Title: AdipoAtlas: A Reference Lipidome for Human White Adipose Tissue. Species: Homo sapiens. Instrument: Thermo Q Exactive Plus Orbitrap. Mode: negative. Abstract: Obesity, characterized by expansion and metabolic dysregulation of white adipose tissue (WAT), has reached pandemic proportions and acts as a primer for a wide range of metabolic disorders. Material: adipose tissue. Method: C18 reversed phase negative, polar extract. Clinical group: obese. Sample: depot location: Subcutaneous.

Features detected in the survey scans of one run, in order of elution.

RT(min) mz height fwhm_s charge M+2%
0.96 184.916 4.9e4 4 - -
0.96 225.062 4.9e4 5 - -
0.96 152.083 4.9e4 6 - -
0.96 807.795 4.8e4 4 - -
0.96 715.345 4.7e4 5 - -
0.96 710.828 4.5e4 9 - -
0.97 170.944 1.3e6 5 - -
0.97 126.905 1.2e6 6 - -
0.97 714.844 1.0e6 5 1 24
0.97 364.877 9.4e5 4 - -
0.97 500.853 9.0e5 4 1 68
0.97 228.903 9.0e5 4 - -
0.97 298.887 8.9e5 4 - -
0.97 432.865 7.9e5 4 1 69
0.97 119.947 6.8e5 4 - -
0.97 197.963 6.5e5 5 - -
0.97 366.875 6.3e5 4 - -
0.97 401.925 5.4e5 5 - -
0.97 782.831 5.2e5 6 1 42
0.97 226.801 5.0e5 7 - -
0.97 636.827 4.9e5 5 1 74
0.97 850.818 3.7e5 7 1 29
0.97 918.806 3.1e5 5 - -
0.97 704.815 2.9e5 6 1 68
0.97 527.872 2.4e5 4 - -
0.97 492.821 2.2e5 3 - -
0.97 595.859 1.9e5 3 - -
0.97 188.935 1.8e5 5 - -
0.97 840.789 1.7e5 7 1 50
0.97 490.824 1.7e5 4 - -
0.97 673.875 1.5e5 5 - -
0.97 996.822 1.4e5 13 - -
0.97 354.849 1.4e5 3 - -
0.97 356.846 1.4e5 4 - -
0.97 694.786 1.1e5 4 - -
0.97 696.783 1.1e5 3 - -
0.97 626.798 1.0e5 4 - -
0.97 146.906 1.0e5 6 - -
0.97 884.811 9.5e4 3 - -
0.97 218.874 9.3e4 4 - -
